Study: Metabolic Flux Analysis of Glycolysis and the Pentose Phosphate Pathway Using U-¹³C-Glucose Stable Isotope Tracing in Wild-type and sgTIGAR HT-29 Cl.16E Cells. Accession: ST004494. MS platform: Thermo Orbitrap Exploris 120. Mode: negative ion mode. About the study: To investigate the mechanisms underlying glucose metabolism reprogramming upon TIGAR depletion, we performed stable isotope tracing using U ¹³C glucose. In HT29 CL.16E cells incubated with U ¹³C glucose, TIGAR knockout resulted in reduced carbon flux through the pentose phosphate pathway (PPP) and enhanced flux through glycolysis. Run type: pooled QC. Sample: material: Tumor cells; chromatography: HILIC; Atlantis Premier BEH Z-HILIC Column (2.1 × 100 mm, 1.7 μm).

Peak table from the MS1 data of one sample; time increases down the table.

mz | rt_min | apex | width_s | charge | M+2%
143.991 | 2.64 | 3.9e5 | 4 | - | -
366.098 | 2.64 | 3.5e5 | 3 | 1 | -
112.986 | 2.64 | 2.7e5 | 4 | - | -
101.036 | 2.64 | 2.7e5 | 4 | - | -
119.947 | 2.65 | 2.9e5 | 2 | - | -
84.009 | 2.65 | 2.2e5 | 3 | - | -
112.052 | 2.65 | 4.1e5 | 4 | 1 | -
146.046 | 2.65 | 2.9e5 | 3 | - | -
252.101 | 2.65 | 2.4e5 | 5 | - | -
164.072 | 2.66 | 6.2e5 | 5 | - | -
235.974 | 2.66 | 4.5e5 | 75 | - | -
223.020 | 2.66 | 3.0e5 | 12 | - | -
222.098 | 2.66 | 1.1e6 | 3 | 1 | -
305.023 | 2.66 | 4.4e5 | 12 | 1 | -
281.108 | 2.67 | 1.8e6 | 6 | 1 | 5
251.097 | 2.67 | 1.7e6 | 6 | - | -
387.026 | 2.67 | 3.0e5 | 9 | 1 | -
357.062 | 2.67 | 2.0e5 | 5 | 1 | -
217.003 | 2.67 | 1.2e6 | 36 | - | -
258.075 | 2.67 | 6.4e5 | 4 | 1 | 35
217.109 | 2.67 | 5.3e5 | 5 | 1 | -
285.094 | 2.67 | 2.7e5 | 4 | 1 | -
263.097 | 2.68 | 3.8e5 | 9 | - | -
143.991 | 2.68 | 3.5e5 | 2 | - | -
119.947 | 2.68 | 2.9e5 | 1 | - | -
233.086 | 2.68 | 2.6e5 | 7 | - | -
85.004 | 2.68 | 3.9e5 | 4 | - | -
116.972 | 2.69 | 2.2e5 | 12 | - | -
236.980 | 2.70 | 2.9e5 | 4 | - | -
282.084 | 2.71 | 2.5e5 | 4 | - | -
119.947 | 2.71 | 2.9e5 | 2 | - | -
134.895 | 2.72 | 2.4e5 | 4 | - | -
230.047 | 2.72 | 9.4e5 | 1 | - | -
164.072 | 2.73 | 5.1e5 | 4 | - | -
119.947 | 2.73 | 3.1e5 | 3 | - | -
151.061 | 2.73 | 1.9e5 | 5 | - | -
128.035 | 2.74 | 4.7e5 | 5 | - | -
112.052 | 2.75 | 3.6e5 | 4 | - | -
131.091 | 2.75 | 2.8e5 | 7 | - | -
394.053 | 2.75 | 2.3e5 | 4 | - | -
233.021 | 2.75 | 1.3e6 | 4 | 1 | 6
476.056 | 2.75 | 2.0e5 | 4 | - | -
230.047 | 2.76 | 1.4e6 | 3 | 1 | 6
319.077 | 2.76 | 6.4e5 | 3 | 1 | 9
206.002 | 2.76 | 3.6e5 | 4 | 1 | 35
134.895 | 2.76 | 2.6e5 | 6 | - | -
272.125 | 2.76 | 2.2e5 | 4 | 1 | -
100.040 | 2.76 | 1.9e5 | 4 | - | -
112.052 | 2.77 | 3.6e5 | 2 | 1 | -
88.040 | 2.77 | 2.5e5 | 7 | - | -
182.013 | 2.78 | 2.9e5 | 2 | - | -
171.947 | 2.78 | 5.4e5 | 1 | - | -
86.025 | 2.78 | 4.5e5 | 3 | 1 | -
152.002 | 2.79 | 1.4e6 | 4 | - | -
260.057 | 2.79 | 3.9e5 | 2 | 1 | -
188.045 | 2.80 | 5.8e5 | 1 | - | -
171.947 | 2.80 | 1.0e6 | 6 | - | -
87.009 | 2.80 | 3.5e5 | 1 | - | -
146.983 | 2.81 | 2.8e5 | 8 | - | -
146.082 | 2.81 | 9.7e5 | 1 | - | -
78.919 | 2.81 | 6.5e5 | 1 | - | -
114.024 | 2.81 | 2.9e5 | 3 | - | -
395.055 | 2.81 | 2.9e5 | 5 | - | -
477.058 | 2.82 | 1.9e5 | 6 | - | -
171.015 | 2.82 | 3.0e5 | 8 | - | -
120.032 | 2.82 | 2.5e5 | 45 | - | -
164.072 | 2.83 | 6.3e5 | 8 | - | -
300.028 | 2.83 | 5.5e5 | 2 | - | -
92.034 | 2.83 | 5.3e5 | 5 | - | -
99.926 | 2.83 | 2.1e5 | 4 | - | -
74.025 | 2.83 | 1.8e5 | 20 | - | -
80.917 | 2.83 | 1.5e6 | 3 | - | -
190.052 | 2.83 | 3.4e5 | 2 | - | -
165.894 | 2.83 | 3.0e5 | 3 | - | -
320.012 | 2.83 | 1.9e5 | 2 | - | -
300.106 | 2.84 | 8.9e5 | 3 | 1 | -
298.030 | 2.84 | 5.5e5 | 2 | - | -
464.112 | 2.84 | 2.3e5 | 1 | - | -
91.050 | 2.84 | 2.0e5 | 86 | - | -
78.919 | 2.84 | 1.6e6 | 3 | - | -
115.021 | 2.84 | 1.1e6 | 3 | - | -
315.125 | 2.84 | 9.0e5 | 3 | 1 | 61
226.089 | 2.84 | 7.2e5 | 3 | - | -
247.014 | 2.84 | 3.3e5 | 8 | - | -
481.178 | 2.84 | 2.7e5 | 2 | - | -
346.091 | 2.84 | 2.5e5 | 3 | - | -
225.093 | 2.84 | 2.3e5 | 2 | - | -
203.087 | 2.85 | 1.2e6 | 4 | - | -
71.014 | 2.85 | 1.2e6 | 4 | - | -
221.012 | 2.85 | 1.1e6 | 4 | - | -
318.029 | 2.85 | 1.1e6 | 3 | 1 | -
130.051 | 2.85 | 9.8e5 | 4 | - | -
112.052 | 2.85 | 5.4e5 | 8 | - | -
442.131 | 2.85 | 4.9e5 | 3 | 1 | -
244.100 | 2.85 | 4.2e5 | 3 | - | -
219.101 | 2.85 | 4.0e5 | 2 | - | -
544.174 | 2.85 | 2.6e5 | 3 | - | -
163.896 | 2.85 | 2.1e5 | 4 | - | -
517.155 | 2.85 | 2.0e5 | 3 | - | -
524.134 | 2.85 | 2.0e5 | 4 | - | -
